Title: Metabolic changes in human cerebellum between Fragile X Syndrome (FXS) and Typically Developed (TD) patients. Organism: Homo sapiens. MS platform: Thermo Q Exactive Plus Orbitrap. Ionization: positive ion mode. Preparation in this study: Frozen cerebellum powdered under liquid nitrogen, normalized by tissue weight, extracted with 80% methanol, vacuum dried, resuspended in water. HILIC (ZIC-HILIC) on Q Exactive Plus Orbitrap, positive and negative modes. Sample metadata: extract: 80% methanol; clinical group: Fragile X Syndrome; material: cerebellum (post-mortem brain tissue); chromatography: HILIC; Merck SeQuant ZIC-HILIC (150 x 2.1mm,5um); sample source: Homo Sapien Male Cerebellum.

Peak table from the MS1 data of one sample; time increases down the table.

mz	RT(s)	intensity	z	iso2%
137.036	310	1.2e5	-	-
160.025	310	7.0e4	-	-
112.051	310	5.2e4	-	-
140.082	310	3.4e4	-	-
150.113	310	3.2e4	-	-
536.165	310	2.9e4	-	-
307.997	310	2.6e4	-	-
370.115	310	2.5e4	-	-
132.089	310	2.1e4	-	-
100.051	310	2.1e4	-	-
205.118	312	1.3e5	-	-
258.119	312	6.0e4	-	-
401.249	312	3.5e4	-	-
186.222	312	3.4e4	-	-
156.077	312	2.9e4	-	-
147.065	312	2.3e4	-	-
150.007	313	3.0e4	-	-
146.165	313	2.6e4	-	-
200.165	313	2.6e4	-	-
120.066	313	2.4e4	-	-
190.050	313	2.2e4	-	-
268.140	315	1.3e5	-	-
209.092	315	8.2e4	-	-
131.997	315	3.9e4	-	-
156.158	315	2.8e4	-	-
201.008	315	2.4e4	-	-
256.263	315	2.2e4	-	-
198.124	315	1.9e4	-	-
262.165	316	1.9e5	-	-
132.107	316	5.2e4	-	-
114.980	316	4.3e4	-	-
372.186	316	4.1e4	-	-
113.111	316	3.0e4	-	-
102.067	316	2.8e4	-	-
169.170	316	2.6e4	-	-
437.345	316	1.8e4	-	-
87.045	316	1.8e4	-	-
150.091	316	1.7e4	-	-
270.075	318	1.6e5	-	-
121.072	318	9.8e4	-	-
268.127	318	3.9e4	-	-
126.091	318	2.4e4	-	-
418.379	318	2.4e4	-	-
171.186	318	2.2e4	-	-
638.607	318	2.2e4	-	-
118.123	319	1.9e5	-	-
272.070	319	6.0e4	-	-
185.048	319	5.4e4	-	-
156.007	319	4.9e4	-	-
176.066	319	3.8e4	-	-
209.069	319	3.6e4	-	-
113.104	319	3.4e4	-	-
165.062	319	3.0e4	-	-
153.091	319	2.0e4	-	-
246.145	321	1.7e5	-	-
228.098	321	5.7e4	-	-
445.164	321	4.5e4	-	-
173.128	321	4.3e4	-	-
341.098	321	3.8e4	-	-
319.116	321	3.6e4	-	-
300.195	321	3.5e4	-	-
193.095	321	3.3e4	-	-
73.077	321	3.2e4	-	-
290.171	321	2.3e4	-	-
153.102	321	1.9e4	-	-
263.168	322	3.3e4	-	-
174.076	322	2.8e4	-	-
319.054	322	2.6e4	-	-
423.183	322	2.0e4	-	-
170.129	322	2.0e4	-	-
107.967	324	2.7e4	-	-
246.108	325	1.1e5	-	-
243.170	325	4.0e4	-	-
141.102	325	1.9e4	-	-
264.085	327	2.9e4	-	-
328.295	327	2.6e4	-	-
164.136	327	2.0e4	-	-
166.097	327	1.8e4	-	-
268.104	328	3.1e4	-	-
120.102	328	2.7e4	-	-
212.033	328	2.7e4	-	-
242.175	328	2.5e4	-	-
209.154	328	2.3e4	-	-
668.617	328	2.2e4	-	-
188.107	328	2.1e4	-	-
239.102	329	1.3e5	-	-
136.076	329	3.4e4	-	-
212.081	329	3.0e4	-	-
290.269	329	2.1e4	-	-
256.916	329	1.8e4	-	-
162.076	331	1.0e5	-	-
336.310	332	2.8e4	-	-
194.154	332	2.3e4	-	-
88.079	334	4.2e4	-	-
125.082	334	3.0e4	-	-
126.991	334	2.8e4	-	-
123.078	334	1.8e4	-	-
708.484	335	7.6e4	-	-
74.100	335	4.2e4	-	-
228.269	335	3.4e4	-	-
